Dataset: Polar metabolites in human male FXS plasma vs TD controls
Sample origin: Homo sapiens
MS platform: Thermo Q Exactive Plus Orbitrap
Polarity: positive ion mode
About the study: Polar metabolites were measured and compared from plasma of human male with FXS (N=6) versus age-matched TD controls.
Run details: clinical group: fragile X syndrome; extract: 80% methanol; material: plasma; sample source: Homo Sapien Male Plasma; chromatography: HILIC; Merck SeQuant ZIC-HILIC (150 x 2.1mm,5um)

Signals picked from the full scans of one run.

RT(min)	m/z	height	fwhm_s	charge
3.98	122.086	7.9e4	9	-
3.98	187.071	7.3e4	36	-
3.98	165.066	6.0e4	40	-
3.98	136.067	5.9e4	35	-
3.98	421.173	5.7e4	36	-
3.98	212.105	5.0e4	9	-
3.98	112.112	4.5e4	22	-
4.01	128.082	3.3e5	175	-
4.01	247.144	2.0e5	19	-
4.01	138.066	1.6e5	125	-
4.01	104.111	1.0e5	56	-
4.01	189.113	9.3e4	117	-
4.01	103.087	6.5e4	55	-
4.01	84.056	5.6e4	26	-
4.01	206.154	5.6e4	13	-
4.01	216.066	5.2e4	7	-
4.01	365.105	4.9e4	10	-
4.01	114.078	4.4e4	20	-
4.03	215.102	9.9e4	69	-
4.03	188.070	8.9e4	17	-
4.03	242.284	8.9e4	55	-
4.03	257.959	6.9e4	24	-
4.03	207.028	5.7e4	32	-
4.03	161.128	5.5e4	26	-
4.03	156.102	5.3e4	22	-
4.03	85.040	4.8e4	35	-
4.03	211.180	4.6e4	14	-
4.05	162.058	1.7e5	26	-
4.05	263.139	1.6e5	23	-
4.05	145.032	1.5e5	22	-
4.05	164.118	4.6e4	19	-
4.05	85.029	3.9e4	20	-
4.08	287.123	1.7e5	26	-
4.08	193.133	1.3e5	154	-
4.08	248.077	6.2e4	14	-
4.08	164.082	5.5e4	91	-
4.08	225.087	5.5e4	26	-
4.08	125.038	4.9e4	33	-
4.08	206.067	4.0e4	9	-
4.08	326.280	3.3e4	17	-
4.10	187.108	2.8e5	49	-
4.10	151.097	9.7e4	113	-
4.10	184.060	9.4e4	23	-
4.10	118.082	9.0e4	35	-
4.10	142.134	4.9e4	16	-
4.10	101.060	4.1e4	39	-
4.10	206.092	4.1e4	10	-
4.10	309.105	4.1e4	22	-
4.13	178.072	7.1e4	168	-
4.13	82.066	5.9e4	19	-
4.13	75.056	5.7e4	46	-
4.13	122.060	5.0e4	37	-
4.13	207.113	4.4e4	20	-
4.15	128.071	2.6e5	104	-
4.15	197.092	8.4e4	124	-
4.15	339.373	7.9e4	45	-
4.15	149.082	7.5e4	105	-
4.15	277.094	5.7e4	56	-
4.17	121.076	7.2e4	59	-
4.17	193.108	5.8e4	69	-
4.17	154.050	5.4e4	36	-
4.17	445.164	4.8e4	16	-
4.17	198.112	4.5e4	20	-
4.17	172.169	4.4e4	13	-
4.17	123.067	4.4e4	23	-
4.20	146.165	3.6e4	12	-
4.22	97.076	3.0e5	141	-
4.22	257.113	2.2e5	22	-
4.22	154.097	1.3e5	157	-
4.22	186.112	1.2e5	22	-
4.22	405.199	8.7e4	46	-
4.22	208.133	7.4e4	65	-
4.22	138.091	5.3e4	42	-
4.22	333.168	5.3e4	23	-
4.22	143.039	3.8e4	10	-
4.25	191.048	3.7e5	22	-
4.25	147.055	7.5e4	88	-
4.25	119.118	7.2e4	79	-
4.25	176.074	6.6e4	22	-
4.25	100.040	5.3e4	19	-
4.25	328.295	4.5e4	13	-
4.27	88.022	4.1e5	20	-
4.27	222.116	3.2e5	26	1
4.27	114.103	1.6e5	127	-
4.27	215.157	5.6e4	37	-
4.27	205.097	4.2e4	10	-
4.29	155.081	2.1e5	188	-
4.29	212.103	2.0e5	27	-
4.29	118.082	1.1e5	22	-
4.29	176.118	7.6e4	89	-
4.29	162.077	7.4e4	125	-
4.29	244.097	6.6e4	19	-
4.29	165.077	4.9e4	14	-
4.29	206.154	4.7e4	17	-
4.32	112.051	3.6e5	20	-
4.32	148.087	8.7e4	118	-
4.32	208.108	8.4e4	55	-
4.32	122.086	6.9e4	14	-
4.32	145.108	5.7e4	56	-
4.34	150.077	2.7e5	30	-
